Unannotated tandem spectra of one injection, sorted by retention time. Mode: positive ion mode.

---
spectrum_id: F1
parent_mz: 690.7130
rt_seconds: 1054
peak_mz: [218.087,232.108,250.100,336.151,337.187,350.182,351.164,352.143,354.192,368.209,463.264,464.249,477.217,478.242,563.253,564.254,565.225,577.279,578.268,579.262,688.282]
relInt: [10,15,5,44,10,100,18,6,6,15,25,6,12,4,99,21,5,49,14,7,5]

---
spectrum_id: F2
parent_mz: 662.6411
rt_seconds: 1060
peak_mz: [218.104,336.156,337.176,354.148,449.254,450.242,549.238,550.285,551.245,607.234]
relInt: [13,87,17,9,33,6,100,20,12,5]

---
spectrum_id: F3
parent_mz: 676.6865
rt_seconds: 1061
peak_mz: [218.149,232.085,336.146,337.146,350.168,351.158,354.135,449.192,450.229,463.251,464.274,549.230,550.229,563.242,564.288,565.220]
relInt: [10,7,79,16,51,9,10,14,5,29,9,40,12,100,25,5]

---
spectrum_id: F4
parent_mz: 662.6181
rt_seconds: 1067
peak_mz: [218.114,336.164,337.165,354.191,449.256,450.211,495.174,549.241,550.260,551.254,607.304]
relInt: [15,94,19,14,30,5,7,100,24,13,5]

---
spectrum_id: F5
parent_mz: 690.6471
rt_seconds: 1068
peak_mz: [218.128,232.129,250.085,336.155,337.135,350.182,351.180,368.188,409.270,463.240,464.234,477.233,478.280,481.280,563.285,564.262,565.267,577.309,578.339,667.188]
relInt: [5,16,4,43,6,100,18,8,4,27,8,17,6,5,86,19,5,56,9,4]

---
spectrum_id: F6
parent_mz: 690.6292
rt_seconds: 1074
peak_mz: [232.135,250.164,336.156,337.159,350.176,351.186,352.178,354.195,368.194,463.320,477.264,563.287,564.275,576.260,577.268,578.287,643.385,644.366,645.329,653.455,672.701,688.415]
relInt: [16,6,43,7,93,25,8,6,7,30,11,100,23,4,54,17,4,5,6,6,5,12]

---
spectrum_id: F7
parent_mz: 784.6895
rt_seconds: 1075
peak_mz: [501.320,565.204,599.533,625.367,640.859,667.201,676.243,689.961,731.944,739.575,747.289,749.518,751.558,764.890,765.482,766.334,767.324,767.961,775.899,777.005,778.551,782.603]
relInt: [32,26,26,25,25,40,25,32,40,27,44,43,26,29,100,34,50,29,65,29,48,40]

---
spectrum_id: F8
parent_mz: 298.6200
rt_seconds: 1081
peak_mz: [185.926,219.170,265.162,273.904,279.712,280.199,282.793,283.929,286.086,287.124,293.201,295.234,295.977]
relInt: [28,30,21,15,17,26,14,100,16,18,14,15,26]

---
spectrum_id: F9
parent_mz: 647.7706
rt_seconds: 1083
peak_mz: [235.038,291.102,329.147,347.142,385.205,386.241,403.096,441.260,442.261,479.151,535.266,536.320,591.327,592.333,603.297,629.206,629.495,630.270,640.335]
relInt: [17,11,18,24,27,9,5,100,20,8,12,6,51,25,8,4,6,6,4]

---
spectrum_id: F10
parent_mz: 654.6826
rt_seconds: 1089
peak_mz: [186.211,196.108,197.072,210.133,211.100,214.144,228.112,314.166,427.244,441.264,527.305,528.286,541.296,542.287,575.393,626.342,627.353,633.516,636.361,643.113]
relInt: [6,85,6,100,8,54,21,7,14,30,20,11,33,11,7,21,7,4,5,6]

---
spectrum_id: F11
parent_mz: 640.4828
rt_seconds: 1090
peak_mz: [196.104,197.125,214.138,215.112,314.148,427.233,445.246,527.280,528.258,561.296,608.968,612.292,613.321,621.180,622.051,623.090,630.177]
relInt: [100,9,54,7,7,26,5,43,14,6,7,21,5,5,5,4,4]

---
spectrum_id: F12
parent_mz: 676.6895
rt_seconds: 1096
peak_mz: [218.099,232.072,236.111,336.165,337.170,350.180,351.178,352.138,354.207,368.166,449.270,463.232,464.251,465.282,549.262,550.257,563.270,564.269,565.278]
relInt: [11,7,5,92,16,50,8,4,9,5,11,36,9,5,53,9,100,29,6]

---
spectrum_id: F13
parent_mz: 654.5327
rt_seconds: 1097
peak_mz: [196.113,200.120,210.126,211.207,214.115,215.114,228.158,314.121,328.165,427.307,428.293,440.201,441.198,442.104,459.204,526.313,527.242,541.256,542.235,569.216,625.989,626.296]
relInt: [100,6,91,11,52,7,30,6,5,17,5,7,27,5,6,4,25,30,12,10,4,22]

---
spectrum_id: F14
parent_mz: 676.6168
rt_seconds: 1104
peak_mz: [218.062,232.132,336.142,337.167,350.159,351.153,352.133,354.116,449.212,450.237,463.216,464.276,549.225,550.226,563.274,564.274,565.242,645.175]
relInt: [10,7,88,13,51,8,5,7,11,4,20,9,40,11,100,19,6,5]

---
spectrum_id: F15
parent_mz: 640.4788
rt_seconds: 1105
peak_mz: [186.185,196.124,197.077,214.122,215.188,398.885,427.258,428.318,527.304,528.257,561.393,596.554,609.828,612.326,621.292,622.251]
relInt: [6,100,8,36,4,4,23,6,27,7,7,6,4,20,11,10]

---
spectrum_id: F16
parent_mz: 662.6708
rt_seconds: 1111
peak_mz: [218.143,236.095,336.181,337.147,338.227,354.202,449.228,450.250,495.245,543.352,544.269,549.256,550.252,551.298,583.350,607.251,654.359]
relInt: [13,5,100,16,4,18,45,6,14,27,5,99,31,24,4,13,4]

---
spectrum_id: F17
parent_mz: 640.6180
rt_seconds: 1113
peak_mz: [186.120,196.123,197.154,214.117,314.142,427.217,527.267,528.240,561.376,593.964,612.286,613.398,621.273,622.191]
relInt: [7,100,7,49,9,26,42,10,8,6,10,6,25,11]

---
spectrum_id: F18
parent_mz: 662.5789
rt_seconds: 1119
peak_mz: [218.120,336.167,337.159,354.138,449.227,450.288,495.343,543.439,544.478,549.261,550.296,551.268,607.413,654.382]
relInt: [9,84,17,10,29,7,8,16,5,100,22,22,12,7]

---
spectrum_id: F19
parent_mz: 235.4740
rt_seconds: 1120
peak_mz: [131.092,133.088,144.070,145.027,147.149,151.106,157.054,159.160,165.077,175.065,176.077,185.057,189.155,189.983,191.131,193.138,193.937,202.058,203.079,206.998,216.999,219.034]
relInt: [20,19,18,20,29,18,62,74,17,89,47,60,82,41,100,26,19,15,61,33,36,37]

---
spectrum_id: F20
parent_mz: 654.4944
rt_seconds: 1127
peak_mz: [186.094,196.188,197.142,200.150,210.112,211.145,214.114,228.154,244.138,427.270,440.192,441.245,527.279,541.283,542.130,552.681,553.711,626.283,627.178,631.667,635.233,636.602]
relInt: [12,91,12,8,100,18,66,33,7,23,19,38,29,34,12,14,18,31,13,9,15,9]

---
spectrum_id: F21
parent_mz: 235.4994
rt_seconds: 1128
peak_mz: [131.108,135.050,147.105,151.079,157.107,159.134,161.129,165.090,175.096,176.152,179.096,185.072,189.135,189.927,191.116,193.184,202.067,203.073,205.100,207.138,216.943,219.046]
relInt: [28,16,36,26,50,71,20,16,60,38,17,48,100,31,78,21,15,55,14,48,32,24]

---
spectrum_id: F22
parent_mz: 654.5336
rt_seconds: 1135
peak_mz: [186.120,196.137,210.147,211.115,214.128,215.097,228.153,244.058,314.111,427.253,440.207,441.242,458.939,527.264,528.264,541.240,542.290,552.734,553.722,626.331,635.148,645.802]
relInt: [13,82,100,11,56,6,30,14,9,18,14,45,6,33,7,56,9,12,15,34,10,9]

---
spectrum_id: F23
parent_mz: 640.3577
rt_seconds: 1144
peak_mz: [186.130,196.154,197.157,214.139,427.253,527.225,528.205,612.327]
relInt: [6,100,5,45,29,37,8,18]

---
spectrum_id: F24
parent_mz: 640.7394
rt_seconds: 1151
peak_mz: [186.126,196.090,197.077,214.106,215.076,314.137,427.219,428.204,527.224,528.244,612.378]
relInt: [10,100,13,47,9,7,43,6,40,12,16]

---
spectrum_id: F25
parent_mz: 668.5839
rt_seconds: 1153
peak_mz: [196.085,197.146,210.149,211.069,214.140,228.106,441.246,455.298,459.200,541.299,542.246,555.254,640.318,648.722,654.342]
relInt: [22,6,100,4,24,42,19,10,5,31,12,18,15,4,6]

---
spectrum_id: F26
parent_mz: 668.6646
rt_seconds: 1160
peak_mz: [196.130,200.108,210.112,211.146,214.120,228.108,328.181,441.238,442.228,455.238,541.300,542.266,555.274,556.233,640.419]
relInt: [25,5,100,13,16,39,5,27,5,9,31,11,14,11,15]

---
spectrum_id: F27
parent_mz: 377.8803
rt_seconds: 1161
peak_mz: [121.074,141.990,155.063,157.121,159.108,171.139,183.105,185.059,195.116,197.158,199.104,212.084,213.139,223.248,251.208,253.196,255.145,293.198,309.304,323.211,355.954,365.953]
relInt: [16,20,20,83,100,89,31,18,17,79,28,17,22,16,51,74,18,43,25,18,22,19]

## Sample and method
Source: Fungi
Acquired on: amaZon X
Preparation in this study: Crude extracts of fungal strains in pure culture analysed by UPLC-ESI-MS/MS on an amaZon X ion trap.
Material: crude extract of pure fungal culture
Method: UPLC-ESI-MS/MS, amaZon X
Setting: root endosphere isolate
Study: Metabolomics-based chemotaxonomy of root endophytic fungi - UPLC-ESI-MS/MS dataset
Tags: Endophytes, Fungi
MassIVE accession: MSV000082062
